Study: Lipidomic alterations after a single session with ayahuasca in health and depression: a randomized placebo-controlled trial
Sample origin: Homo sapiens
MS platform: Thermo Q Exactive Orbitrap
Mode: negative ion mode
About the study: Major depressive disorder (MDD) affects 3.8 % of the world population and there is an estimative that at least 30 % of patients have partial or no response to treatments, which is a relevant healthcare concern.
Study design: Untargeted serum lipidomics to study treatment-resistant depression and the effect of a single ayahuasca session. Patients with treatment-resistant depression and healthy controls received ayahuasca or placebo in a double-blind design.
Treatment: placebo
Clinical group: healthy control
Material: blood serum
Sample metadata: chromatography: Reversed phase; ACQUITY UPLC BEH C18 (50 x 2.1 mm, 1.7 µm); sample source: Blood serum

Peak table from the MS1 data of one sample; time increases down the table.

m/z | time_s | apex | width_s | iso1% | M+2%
239.129 | 531 | 1.3e5 | 8 | - | -
861.550 | 531 | 4.8e5 | 6 | 63 | -
545.284 | 531 | 4.8e5 | 10 | - | -
775.613 | 531 | 3.6e5 | 14 | - | -
391.306 | 531 | 3.4e5 | 9 | - | -
693.301 | 531 | 3.1e5 | 15 | - | -
544.231 | 531 | 2.9e5 | 34 | - | -
466.265 | 531 | 2.4e5 | 19 | - | -
495.317 | 531 | 2.2e5 | 46 | - | -
356.965 | 531 | 1.5e5 | 12 | - | -
141.092 | 531 | 1.4e5 | 6 | - | -
241.181 | 531 | 1.3e5 | 7 | - | -
473.282 | 531 | 1.3e5 | 9 | - | -
126.987 | 531 | 1.3e5 | 11 | - | -
466.354 | 532 | 2.1e5 | 8 | - | -
227.165 | 532 | 2.0e5 | 12 | - | -
840.576 | 532 | 1.8e5 | 17 | - | -
354.014 | 532 | 1.7e5 | 6 | - | -
229.108 | 532 | 1.7e5 | 9 | - | -
125.097 | 532 | 1.4e5 | 5 | - | -
173.082 | 532 | 1.3e5 | 4 | - | -
134.865 | 532 | 1.1e5 | 7 | - | -
640.265 | 533 | 3.0e5 | 17 | - | -
731.477 | 533 | 2.1e5 | 31 | - | -
433.316 | 533 | 1.9e5 | 8 | - | -
537.487 | 533 | 1.6e5 | 7 | - | -
229.144 | 533 | 1.6e5 | 7 | - | -
299.186 | 533 | 1.5e5 | 9 | - | -
259.119 | 533 | 1.4e5 | 10 | - | -
209.004 | 533 | 1.2e5 | 9 | - | -
228.205 | 534 | 2.7e5 | 26 | - | -
377.003 | 534 | 2.1e5 | 19 | - | -
441.018 | 534 | 2.1e5 | 37 | - | -
621.262 | 534 | 1.7e5 | 5 | - | -
605.251 | 534 | 1.4e5 | 6 | - | -
343.176 | 534 | 1.2e5 | 6 | - | -
141.054 | 534 | 1.2e5 | 4 | - | -
345.192 | 534 | 1.9e5 | 3 | - | -
470.308 | 534 | 1.8e5 | 4 | - | -
216.918 | 534 | 1.8e5 | 41 | - | -
301.078 | 534 | 1.5e5 | 10 | - | -
255.124 | 534 | 1.2e5 | 4 | - | -
616.272 | 535 | 2.4e5 | 17 | - | -
209.969 | 535 | 1.8e5 | 38 | - | -
466.337 | 536 | 3.8e5 | 34 | - | -
243.124 | 536 | 1.9e5 | 17 | - | -
431.228 | 536 | 1.8e5 | 14 | - | -
123.902 | 536 | 1.6e5 | 10 | - | -
194.989 | 536 | 1.5e5 | 13 | - | -
394.981 | 536 | 1.5e5 | 9 | - | -
461.240 | 536 | 1.4e5 | 8 | - | -
387.203 | 536 | 1.3e5 | 5 | - | -
465.568 | 536 | 3.6e5 | 6 | - | -
479.306 | 536 | 2.3e5 | 30 | - | -
448.997 | 536 | 1.5e5 | 11 | - | -
178.095 | 536 | 1.1e5 | 5 | - | -
846.618 | 537 | 1.9e5 | 4 | - | -
224.023 | 537 | 1.6e5 | 10 | - | -
794.569 | 537 | 1.5e5 | 10 | - | -
227.129 | 537 | 1.4e5 | 7 | - | -
259.155 | 537 | 1.3e5 | 9 | - | -
548.297 | 538 | 2.7e5 | 18 | - | -
597.217 | 538 | 2.0e5 | 11 | - | -
415.198 | 539 | 1.4e5 | 8 | - | -
267.233 | 539 | 1.2e5 | 4 | - | -
214.189 | 539 | 1.0e5 | 6 | - | -
465.361 | 539 | 4.1e5 | 61 | - | -
116.328 | 539 | 2.8e5 | 62 | - | -
519.349 | 539 | 2.6e5 | 12 | - | -
466.576 | 539 | 1.8e5 | 11 | - | -
257.103 | 540 | 1.6e5 | 4 | - | -
283.192 | 540 | 1.4e5 | 22 | - | -
173.045 | 540 | 1.3e5 | 7 | - | -
358.945 | 540 | 1.2e5 | 4 | - | -
217.012 | 541 | 4.0e5 | 61 | - | -
203.030 | 541 | 2.7e5 | 17 | - | -
466.042 | 541 | 2.0e5 | 14 | - | -
517.280 | 541 | 1.7e5 | 4 | - | -
125.097 | 541 | 1.6e5 | 10 | - | -
201.077 | 541 | 1.6e5 | 5 | - | -
311.902 | 541 | 1.5e5 | 12 | - | -
345.228 | 541 | 1.5e5 | 14 | - | -
199.134 | 541 | 1.4e5 | 7 | - | -
183.005 | 541 | 1.0e5 | 4 | - | -
141.011 | 542 | 3.2e5 | 12 | - | -
417.341 | 542 | 3.2e5 | 58 | - | -
346.177 | 542 | 3.0e5 | 6 | - | -
304.964 | 542 | 2.6e5 | 34 | - | -
603.306 | 542 | 2.5e5 | 52 | - | -
517.301 | 542 | 2.2e5 | 12 | - | -
448.292 | 542 | 1.7e5 | 9 | - | -
155.108 | 542 | 1.7e5 | 4 | - | -
353.342 | 542 | 1.6e5 | 5 | - | -
466.581 | 542 | 1.5e5 | 22 | - | -
663.530 | 542 | 1.5e5 | 6 | - | -
495.337 | 542 | 4.0e5 | 54 | - | -
367.358 | 542 | 3.9e5 | 19 | - | -
329.160 | 542 | 2.3e5 | 43 | - | -
803.262 | 542 | 1.6e5 | 19 | - | -
256.946 | 542 | 1.6e5 | 4 | - | -
621.263 | 542 | 1.6e5 | 6 | - | -
465.568 | 543 | 3.7e5 | 9 | - | -
671.296 | 543 | 2.9e5 | 18 | - | -
558.303 | 543 | 2.2e5 | 8 | - | -
508.481 | 543 | 2.2e5 | 28 | - | -
211.134 | 543 | 2.1e5 | 19 | - | -
681.301 | 543 | 1.7e5 | 4 | - | -
470.312 | 543 | 1.7e5 | 5 | - | -
684.597 | 543 | 1.7e5 | 3 | - | -
605.252 | 543 | 1.5e5 | 5 | - | -
234.976 | 543 | 1.4e5 | 14 | - | -
563.275 | 544 | 3.5e5 | 10 | - | -
217.108 | 544 | 2.4e5 | 12 | - | -
621.208 | 544 | 2.1e5 | 23 | - | -
853.536 | 544 | 1.8e5 | 14 | - | -
140.972 | 544 | 1.7e5 | 22 | - | -
485.214 | 544 | 1.7e5 | 16 | - | -
389.290 | 544 | 1.7e5 | 4 | - | -
378.059 | 544 | 1.4e5 | 10 | - | -
186.113 | 544 | 1.3e5 | 25 | - | -
118.041 | 544 | 1.2e5 | 3 | - | -
547.296 | 544 | 5.0e5 | 22 | - | -
487.290 | 544 | 3.4e5 | 22 | - | -
203.030 | 544 | 2.0e5 | 9 | - | -
176.981 | 544 | 1.8e5 | 11 | - | -
509.316 | 544 | 1.7e5 | 14 | - | -
287.114 | 544 | 1.4e5 | 6 | - | -
116.080 | 544 | 1.3e5 | 5 | - | -
141.092 | 544 | 1.3e5 | 7 | - | -
616.272 | 545 | 3.1e5 | 14 | - | -
375.166 | 545 | 1.7e5 | 19 | - | -
173.118 | 545 | 1.5e5 | 6 | - | -
224.023 | 545 | 1.5e5 | 6 | - | -
588.307 | 545 | 1.4e5 | 4 | - | -
187.134 | 545 | 1.1e5 | 9 | - | -
465.581 | 546 | 4.7e5 | 19 | - | -
565.268 | 546 | 2.4e5 | 7 | - | -
259.119 | 546 | 2.0e5 | 6 | - | -
360.017 | 546 | 1.9e5 | 32 | - | -
300.263 | 546 | 1.8e5 | 59 | - | -
431.228 | 546 | 1.6e5 | 12 | - | -
581.514 | 546 | 1.1e5 | 3 | - | -
280.974 | 547 | 1.5e5 | 12 | - | -
204.026 | 547 | 1.2e5 | 4 | - | -
300.081 | 547 | 2.3e5 | 4 | - | -
389.182 | 547 | 1.9e5 | 9 | - | -
442.980 | 547 | 1.6e5 | 66 | - | -
141.061 | 547 | 1.6e5 | 33 | - | -
243.160 | 547 | 1.6e5 | 4 | - | -
224.993 | 547 | 1.5e5 | 53 | - | -
328.959 | 547 | 1.0e5 | 6 | - | -
582.377 | 548 | 3.7e5 | 12 | - | -
473.282 | 548 | 2.1e5 | 6 | - | -
566.380 | 548 | 1.9e5 | 35 | - | -
168.030 | 548 | 1.5e5 | 5 | - | -
619.325 | 548 | 1.5e5 | 17 | - | -
327.254 | 549 | 2.1e5 | 10 | - | -
200.945 | 549 | 1.6e5 | 14 | - | -
364.985 | 549 | 1.6e5 | 7 | - | -
669.256 | 549 | 1.6e5 | 5 | - | -
131.071 | 549 | 1.3e5 | 5 | - | -
216.992 | 549 | 4.7e5 | 49 | - | -
239.129 | 549 | 1.9e5 | 9 | - | -
357.191 | 549 | 1.5e5 | 22 | - | -
122.033 | 549 | 1.5e5 | 24 | - | -
141.011 | 550 | 3.0e5 | 17 | - | -
545.228 | 550 | 1.4e5 | 4 | - | -
215.010 | 551 | 2.4e5 | 80 | - | -
460.330 | 551 | 1.9e5 | 27 | - | -
415.197 | 551 | 1.8e5 | 21 | - | -
100.934 | 551 | 1.7e5 | 63 | - | -
375.203 | 551 | 1.7e5 | 12 | - | -
377.003 | 551 | 1.5e5 | 10 | - | -
496.340 | 551 | 1.4e5 | 7 | - | -
532.287 | 551 | 1.3e5 | 11 | - | -
697.326 | 552 | 4.4e5 | 40 | 49 | -
465.035 | 552 | 3.7e5 | 7 | - | -
766.288 | 552 | 3.5e5 | 4 | 62 | -
676.292 | 552 | 3.4e5 | 38 | 37 | -
776.615 | 552 | 2.8e5 | 7 | - | -
801.263 | 552 | 2.8e5 | 4 | - | -
803.262 | 552 | 2.5e5 | 15 | - | -
558.302 | 552 | 2.3e5 | 32 | - | -
577.520 | 552 | 2.3e5 | 10 | - | -
687.309 | 552 | 2.2e5 | 7 | - | -
253.217 | 552 | 2.2e5 | 30 | - | -
717.462 | 552 | 2.1e5 | 13 | - | -
112.982 | 552 | 1.7e5 | 11 | - | -
747.330 | 552 | 1.7e5 | 5 | - | -
522.238 | 552 | 1.7e5 | 12 | - | -
127.076 | 552 | 1.4e5 | 7 | - | -
196.994 | 552 | 1.2e5 | 4 | - | -
381.338 | 552 | 2.0e5 | 14 | - | -
200.174 | 552 | 1.8e5 | 46 | - | -
535.386 | 552 | 1.6e5 | 9 | - | -
567.224 | 552 | 1.5e5 | 13 | - | -
428.915 | 552 | 1.4e5 | 6 | - | -
846.618 | 552 | 1.3e5 | 7 | - | -
197.309 | 552 | 1.1e5 | 17 | - | -
586.334 | 553 | 3.1e5 | 25 | - | -
